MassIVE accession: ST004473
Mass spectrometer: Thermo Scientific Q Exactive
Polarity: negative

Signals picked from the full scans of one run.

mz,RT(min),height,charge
223.038,4.07,2.8e5,-
185.155,4.07,2.7e5,-
311.091,4.07,1.9e5,-
299.259,4.07,1.8e5,-
195.042,4.07,1.4e5,-
381.132,4.07,7.9e5,1
241.072,4.07,4.9e5,-
253.049,4.07,2.6e5,-
295.095,4.07,2.4e5,-
408.151,4.07,2.3e5,-
279.994,4.07,1.9e5,-
367.152,4.07,1.8e5,-
297.099,4.07,1.7e5,-
369.132,4.07,1.6e5,-
338.146,4.07,1.6e5,-
236.027,4.07,1.6e5,-
294.083,4.07,1.6e5,-
295.228,4.07,1.4e5,-
122.025,4.07,1.4e5,-
291.064,4.07,1.4e5,-
391.162,4.07,1.2e5,-
425.195,4.07,1.2e5,-
175.061,4.08,8.7e5,-
185.046,4.08,8.3e5,-
259.082,4.08,6.1e5,-
211.038,4.08,5.7e5,-
280.992,4.08,5.6e5,-
200.050,4.08,5.0e5,-
117.019,4.08,4.4e5,-
131.035,4.08,4.0e5,-
226.007,4.08,3.7e5,-
205.145,4.08,3.5e5,-
267.064,4.08,3.5e5,-
227.165,4.08,3.1e5,-
227.056,4.08,2.6e5,-
273.053,4.08,2.6e5,-
243.018,4.08,2.6e5,-
375.166,4.08,2.5e5,-
439.174,4.08,2.3e5,-
395.148,4.08,2.3e5,-
255.197,4.08,2.0e5,-
211.134,4.08,1.9e5,-
373.187,4.08,1.8e5,-
197.057,4.08,1.7e5,-
313.124,4.08,1.7e5,-
190.044,4.08,1.5e5,-
197.118,4.08,1.5e5,-
331.104,4.08,1.5e5,-
437.159,4.08,1.5e5,-
239.069,4.08,1.4e5,-
335.135,4.08,1.3e5,-
153.092,4.08,6.7e5,-
335.172,4.08,6.4e5,-
301.130,4.08,5.7e5,-
261.098,4.08,5.6e5,-
145.087,4.08,5.6e5,-
325.106,4.08,5.6e5,-
139.076,4.08,4.8e5,-
113.024,4.08,4.3e5,-
123.045,4.08,4.2e5,-
247.119,4.08,4.2e5,-
229.145,4.08,4.0e5,-
285.098,4.08,4.0e5,-
369.169,4.08,3.9e5,-
241.145,4.08,3.9e5,-
303.145,4.08,3.8e5,-
281.080,4.08,3.8e5,-
167.035,4.08,3.7e5,-
279.145,4.08,3.3e5,-
283.119,4.08,3.3e5,-
287.150,4.08,3.3e5,-
303.040,4.08,3.2e5,-
319.140,4.08,3.2e5,-
122.061,4.08,3.1e5,-
155.035,4.08,3.1e5,-
111.082,4.08,3.0e5,-
251.069,4.08,3.0e5,-
319.177,4.08,3.0e5,-
241.031,4.08,2.9e5,-
359.135,4.08,2.8e5,-
295.059,4.08,2.8e5,-
167.071,4.08,2.7e5,-
308.099,4.08,2.7e5,-
165.056,4.08,2.6e5,-
329.125,4.08,2.6e5,-
351.122,4.08,2.6e5,-
299.127,4.08,2.6e5,-
395.112,4.08,2.4e5,-
299.187,4.08,2.3e5,-
279.160,4.08,2.3e5,-
417.213,4.08,2.3e5,-
383.148,4.08,2.3e5,-
211.061,4.08,2.2e5,-
387.167,4.08,2.2e5,-
235.182,4.08,2.1e5,-
367.117,4.08,2.1e5,-
345.120,4.08,2.1e5,-
267.100,4.08,2.1e5,-
263.186,4.08,2.0e5,-
419.193,4.08,2.0e5,-
353.101,4.08,2.0e5,-
327.254,4.08,1.9e5,-
403.161,4.08,1.9e5,-
361.187,4.08,1.8e5,-
226.122,4.08,1.8e5,-
327.181,4.08,1.8e5,-
417.177,4.08,1.8e5,-
279.064,4.08,1.7e5,-
203.129,4.08,1.7e5,-
352.125,4.08,1.6e5,-
306.014,4.08,1.6e5,-
166.051,4.08,1.6e5,-
447.224,4.08,1.5e5,-
207.043,4.08,1.5e5,-
109.066,4.08,1.5e5,-
317.088,4.08,1.5e5,-
162.020,4.08,1.4e5,-
431.229,4.08,1.4e5,-
447.188,4.08,1.3e5,-
170.082,4.08,1.3e5,-
137.061,4.08,1.3e5,-
351.086,4.08,1.3e5,-
341.270,4.08,1.3e5,-
319.104,4.08,1.3e5,-
461.203,4.08,1.2e5,-
299.078,4.08,1.2e5,-
170.046,4.08,1.2e5,-
116.080,4.08,1.2e5,-
353.137,4.08,1.1e5,-
197.082,4.09,8.7e5,-
203.093,4.09,8.3e5,-
155.108,4.09,8.1e5,-
271.119,4.09,7.3e5,-
315.145,4.09,7.1e5,-
235.082,4.09,6.8e5,-
187.098,4.09,6.6e5,-
239.093,4.09,6.2e5,-
271.083,4.09,5.9e5,-
269.103,4.09,5.3e5,-
183.103,4.09,5.3e5,-
339.085,4.09,5.2e5,-
141.092,4.09,5.1e5,-
333.156,4.09,4.9e5,-
111.045,4.09,4.9e5,-
347.171,4.09,4.8e5,-
187.134,4.09,4.7e5,-
155.071,4.09,4.6e5,-
361.151,4.09,4.5e5,-
331.140,4.09,4.4e5,-
317.124,4.09,4.3e5,-
111.009,4.09,4.2e5,-
305.124,4.09,4.2e5,-
299.150,4.09,4.1e5,-
271.155,4.09,3.8e5,-
269.140,4.09,3.0e5,-
405.177,4.09,3.0e5,-
289.093,4.09,3.0e5,-
329.161,4.09,2.9e5,-
227.005,4.09,2.8e5,-
301.093,4.09,2.7e5,-
391.198,4.09,2.7e5,-
271.228,4.09,2.6e5,-
315.109,4.09,2.6e5,-
150.056,4.09,2.6e5,-
257.067,4.09,2.6e5,-
333.111,4.09,2.5e5,-
289.166,4.09,2.5e5,-
137.024,4.09,2.2e5,-
109.029,4.09,2.1e5,-
301.006,4.09,2.0e5,-
153.056,4.09,2.0e5,-
302.985,4.09,2.0e5,-
401.182,4.09,1.9e5,-
341.161,4.09,1.8e5,-
325.166,4.09,1.7e5,-
139.040,4.09,1.7e5,-
333.120,4.09,1.7e5,-
287.078,4.09,1.7e5,-
87.020,4.09,1.6e5,-
152.884,4.09,1.6e5,-
253.145,4.09,1.6e5,-
354.993,4.09,1.6e5,-
341.082,4.09,1.5e5,-
267.124,4.09,1.5e5,-
357.192,4.09,1.5e5,-
283.084,4.09,1.4e5,-
158.090,4.09,1.4e5,-
181.087,4.09,1.3e5,-
407.193,4.09,1.3e5,-
445.208,4.09,1.3e5,-
341.197,4.09,1.3e5,-
339.121,4.09,1.3e5,-
255.124,4.10,7.5e5,-
303.109,4.10,7.2e5,-
263.150,4.10,6.0e5,-
333.192,4.10,5.5e5,-
267.091,4.10,4.2e5,-
299.114,4.10,3.8e5,-
321.192,4.10,3.5e5,-
403.198,4.10,3.4e5,-
261.134,4.10,3.3e5,-
263.114,4.10,3.2e5,-
285.207,4.10,3.0e5,-
291.109,4.10,2.6e5,-
283.192,4.10,2.3e5,-
108.046,4.10,2.2e5,-
433.208,4.10,2.1e5,-
136.040,4.10,2.1e5,-
253.108,4.10,1.9e5,-
321.156,4.10,1.8e5,-
313.239,4.10,1.7e5,-
363.167,4.10,1.6e5,-
377.182,4.10,1.6e5,-
431.193,4.10,1.5e5,-
94.030,4.10,1.5e5,-
397.127,4.10,1.5e5,-
389.219,4.10,1.5e5,-
369.301,4.10,1.4e5,-
107.050,4.10,1.4e5,-
249.098,4.10,1.3e5,-
149.061,4.10,1.3e5,-
311.150,4.10,1.2e5,-
299.223,4.10,1.2e5,-
377.218,4.10,1.1e5,-
275.114,4.10,6.1e5,-
291.145,4.10,6.1e5,-
161.082,4.10,5.2e5,-
211.098,4.10,4.8e5,-
250.166,4.10,3.5e5,-
359.172,4.10,3.3e5,-
221.103,4.10,3.3e5,-
305.161,4.10,3.1e5,-
125.097,4.10,3.1e5,-
331.177,4.10,2.8e5,-
239.129,4.10,2.5e5,-
313.166,4.10,2.4e5,-
327.146,4.10,2.3e5,-
373.151,4.10,2.3e5,-
349.151,4.10,2.2e5,-
435.202,4.10,2.1e5,-
285.171,4.10,1.9e5,-
375.203,4.10,1.7e5,-
152.035,4.10,1.7e5,-
255.160,4.10,1.6e5,-
224.068,4.10,1.4e5,-
379.234,4.10,1.4e5,-
393.214,4.10,1.4e5,-
363.131,4.10,1.4e5,-
461.239,4.10,1.4e5,-
242.176,4.11,2.5e5,-
259.155,4.11,2.4e5,-
283.155,4.11,2.3e5,-
391.234,4.11,2.2e5,-
337.187,4.11,1.9e5,-
343.176,4.11,1.8e5,-
230.112,4.11,1.7e5,-
355.140,4.11,1.3e5,-
341.125,4.11,1.2e5,-
375.130,4.11,1.1e5,-
297.135,4.11,8.4e5,1
357.156,4.11,7.9e5,1
95.025,4.11,7.6e5,-
233.103,4.11,6.0e5,-
285.135,4.11,4.9e5,-
189.077,4.11,3.0e5,-
343.140,4.11,2.8e5,-
313.130,4.11,2.2e5,-
301.166,4.11,2.1e5,-
349.187,4.11,1.8e5,-
303.182,4.11,1.3e5,-
322.078,4.11,9.1e4,-
225.113,4.12,4.7e5,-
269.080,4.12,3.0e5,-
315.182,4.12,2.1e5,-
243.160,4.12,1.9e5,-
366.104,4.12,1.5e5,-
147.066,4.12,1.2e5,-
133.051,4.12,1.9e5,-
132.900,4.12,1.5e5,-
293.124,4.12,1.2e5,-
136.892,4.13,7.1e5,-
247.082,4.13,6.4e5,-
135.895,4.13,3.3e5,-
179.035,4.13,1.1e5,-
171.030,4.13,4.6e5,-
161.046,4.13,4.6e5,-
257.176,4.14,8.4e4,-
301.202,4.14,7.5e4,-
96.970,4.14,7.2e5,-
127.004,4.14,1.8e5,-
96.009,4.14,1.1e5,-
193.108,4.15,2.9e5,-
143.126,4.15,6.3e4,-
162.020,4.15,8.0e4,-
221.046,4.15,7.6e4,-
152.072,4.15,7.4e4,-
110.025,4.15,5.6e4,-
146.018,4.16,8.8e4,-
237.041,4.16,6.7e4,-
98.967,4.16,3.0e5,-
115.004,4.16,1.7e5,-
175.025,4.16,1.2e5,-
208.935,4.16,1.0e5,-
146.054,4.17,2.3e5,-
79.957,4.17,9.4e4,-
96.977,4.18,2.1e5,-
122.025,4.18,1.1e5,-
152.939,4.18,9.5e4,-
195.030,4.19,2.6e5,-
215.010,4.19,5.0e4,-
255.197,4.19,4.1e4,-
88.049,4.19,4.0e4,-
197.049,4.20,4.6e4,-
76.970,4.20,3.8e5,-
164.072,4.20,1.5e5,-
198.892,4.20,9.3e4,-
154.940,4.20,9.0e4,-
172.973,4.20,7.0e4,-
222.026,4.21,8.4e4,-
117.929,4.21,5.7e4,-
74.962,4.21,1.8e5,-
223.025,4.21,4.6e4,-
141.070,4.22,1.0e5,-
155.063,4.22,8.5e4,-
200.889,4.22,6.3e4,-
235.954,4.24,9.0e4,-
76.959,4.24,6.9e4,-
189.031,4.24,3.8e4,-
95.980,4.24,3.1e5,-
100.986,4.24,1.6e5,-
95.952,4.24,4.0e4,-
316.036,4.24,3.8e4,-
80.012,4.25,5.0e4,-
194.906,4.25,1.3e5,-
126.995,4.25,8.1e4,-
123.902,4.25,4.4e4,-
134.025,4.25,4.2e4,-
120.949,4.25,3.9e4,-
171.020,4.25,3.8e4,-
118.952,4.26,7.8e4,-
132.920,4.26,4.9e4,-
121.039,4.26,3.8e4,-
96.985,4.27,6.3e4,-
154.941,4.27,8.3e4,-
144.111,4.29,5.4e4,-
244.091,4.29,4.9e4,-
123.009,4.29,4.0e4,-
156.965,4.30,8.5e4,-
219.124,4.30,4.2e4,-
148.970,4.30,3.8e4,-
179.038,4.31,7.1e5,-
129.005,4.31,1.7e5,-
120.020,4.33,6.2e4,-
140.965,4.34,9.5e4,-
94.952,4.34,8.0e4,-
149.994,4.34,4.4e4,-
144.067,4.35,3.8e4,-
176.976,4.36,4.7e4,-
91.030,4.36,4.2e4,-
299.027,4.37,3.9e4,-
140.963,4.39,1.1e5,-
129.031,4.39,6.0e4,-
118.993,4.39,5.2e4,-
105.960,4.39,3.8e4,-
173.118,4.40,1.2e5,-
95.010,4.41,8.6e4,-
179.038,4.42,7.2e5,-
110.036,4.44,4.1e4,-
140.963,4.44,1.1e5,-
172.972,4.44,6.0e4,-
174.992,4.45,4.4e4,-
209.949,4.45,4.1e4,-
179.038,4.46,6.6e5,-
173.118,4.48,1.1e5,-
146.909,4.49,3.8e4,-
179.038,4.50,7.0e5,-
204.925,4.50,5.2e4,-
126.995,4.51,5.5e4,-
211.059,4.51,4.0e4,-
295.192,4.53,3.9e4,-
142.012,4.53,3.9e4,-
179.038,4.54,7.2e5,-
173.118,4.54,1.1e5,-
155.063,4.54,8.4e4,-
248.973,4.54,5.9e4,-
126.995,4.54,5.2e4,-
118.993,4.55,5.0e4,-
313.079,4.56,4.7e4,-
106.041,4.57,4.6e5,-
78.919,4.57,5.3e4,-
147.023,4.57,3.8e4,-
177.906,4.59,6.0e4,-
209.949,4.60,4.0e4,-
189.113,4.61,4.4e4,-
155.065,4.61,7.8e4,-
126.996,4.61,6.0e4,-
258.023,4.62,7.8e4,-
151.040,4.63,1.5e5,-
111.947,4.63,4.7e4,-
196.025,4.63,3.8e4,-
